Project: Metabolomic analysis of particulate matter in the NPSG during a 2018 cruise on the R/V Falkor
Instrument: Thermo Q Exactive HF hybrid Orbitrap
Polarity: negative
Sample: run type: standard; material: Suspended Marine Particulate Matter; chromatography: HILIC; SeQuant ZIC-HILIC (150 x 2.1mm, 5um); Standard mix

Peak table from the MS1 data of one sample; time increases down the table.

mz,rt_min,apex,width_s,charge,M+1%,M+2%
155.070,5.67,1.1e5,16,-,-,-
229.108,5.67,8.8e4,12,-,-,-
299.150,5.67,7.3e4,5,-,-,-
273.098,5.68,1.2e5,34,-,-,-
60.869,5.71,4.4e5,10,-,-,-
61.009,5.71,1.5e5,25,-,-,-
201.113,5.71,1.2e5,18,-,-,-
185.154,5.71,1.0e5,7,-,-,-
194.905,5.73,1.3e5,48,-,-,-
107.933,5.73,1.1e5,73,-,-,-
128.034,5.73,9.2e4,11,-,-,-
107.043,5.74,4.8e5,5,-,-,-
111.055,5.74,4.6e5,5,-,-,-
122.035,5.74,3.4e5,5,-,-,-
124.051,5.74,3.2e5,12,-,-,-
138.066,5.74,3.1e5,6,-,-,-
107.024,5.74,3.0e5,6,-,-,-
66.009,5.74,2.8e5,14,-,-,-
189.077,5.74,2.5e5,5,-,-,-
162.066,5.74,2.0e5,6,-,-,-
61.036,5.74,2.0e5,7,-,-,-
93.008,5.74,1.7e5,16,-,-,-
187.062,5.74,1.6e5,11,-,-,-
97.040,5.74,1.4e5,17,-,-,-
202.073,5.74,1.4e5,9,-,-,-
90.009,5.74,1.2e5,7,-,-,-
158.072,5.74,1.1e5,5,-,-,-
116.024,5.74,1.1e5,10,-,-,-
165.077,5.74,1.0e5,6,-,-,-
161.046,5.74,9.2e4,11,-,-,-
241.108,5.74,8.9e4,9,-,-,-
123.019,5.74,6.5e4,7,-,-,-
75.008,5.76,1.6e5,64,-,-,-
102.055,5.76,1.1e5,16,-,-,-
68.013,5.77,5.6e5,10,-,-,-
125.034,5.77,1.6e5,6,-,-,-
76.987,5.77,8.2e4,7,-,-,-
61.009,5.79,1.7e5,25,-,-,-
275.114,5.79,1.3e5,50,-,-,-
239.140,5.79,1.2e5,17,-,-,-
191.093,5.79,1.2e5,19,-,-,-
142.962,5.79,1.1e5,26,-,-,-
215.045,5.80,1.6e5,33,-,-,-
213.149,5.82,3.6e5,16,-,-,-
79.956,5.82,1.8e5,19,-,-,-
127.075,5.82,8.6e4,10,-,-,-
111.044,5.83,8.2e4,10,-,-,-
60.869,5.86,4.0e5,8,-,-,-
154.946,5.89,1.4e5,18,-,-,-
185.154,5.89,1.2e5,17,-,-,-
214.832,5.89,1.1e5,12,-,-,-
168.004,5.89,9.7e4,7,-,-,-
101.023,5.91,1.2e5,6,-,-,-
227.129,5.91,1.2e5,7,-,-,-
305.124,5.91,9.4e4,5,-,-,-
315.145,5.91,8.7e4,8,-,-,-
149.994,5.92,1.4e5,77,-,-,-
61.027,5.94,2.9e5,26,-,-,-
238.948,5.94,1.7e5,33,-,-,-
338.909,5.94,1.3e5,10,-,-,-
60.870,5.96,5.7e5,9,-,-,-
136.050,5.97,4.4e5,5,-,-,-
114.019,5.97,2.2e5,18,-,-,-
113.034,5.97,9.7e4,6,-,-,-
60.978,5.99,1.5e5,11,-,-,-
75.008,6.00,1.3e5,6,-,-,-
108.019,6.02,1.5e5,10,-,-,-
146.024,6.02,7.9e4,5,-,-,-
61.027,6.05,2.7e5,11,-,-,-
76.987,6.05,1.3e5,6,-,-,-
82.029,6.06,5.4e5,7,-,-,-
121.051,6.06,5.2e5,14,-,-,-
68.013,6.06,4.9e5,7,-,-,-
136.051,6.06,4.8e5,6,-,-,-
92.024,6.06,4.8e5,11,-,-,-
65.013,6.06,4.7e5,20,-,-,-
163.062,6.06,3.9e5,16,-,-,-
150.066,6.06,3.7e5,11,-,-,-
110.035,6.06,3.4e5,8,-,-,-
122.035,6.06,3.3e5,12,-,-,-
159.066,6.06,3.2e5,15,-,-,-
66.009,6.06,2.7e5,15,-,-,-
95.024,6.06,2.5e5,18,-,-,-
96.056,6.06,1.7e5,46,-,-,-
198.078,6.06,1.7e5,15,-,-,-
125.035,6.06,1.6e5,14,-,-,-
187.061,6.06,1.4e5,26,-,-,-
105.045,6.09,6.4e5,16,-,-,-
134.035,6.09,5.4e5,7,-,-,-
118.040,6.09,4.9e5,12,-,-,-
171.067,6.09,4.7e5,11,-,-,-
133.051,6.09,4.4e5,6,-,-,-
186.078,6.09,3.8e5,13,-,-,-
147.067,6.09,3.6e5,15,-,-,-
146.071,6.09,2.7e5,16,-,-,-
173.082,6.09,2.7e5,13,-,-,-
149.046,6.09,2.2e5,5,-,-,-
108.056,6.09,1.7e5,13,-,-,-
93.008,6.09,1.7e5,15,-,-,-
165.077,6.09,1.6e5,8,-,-,-
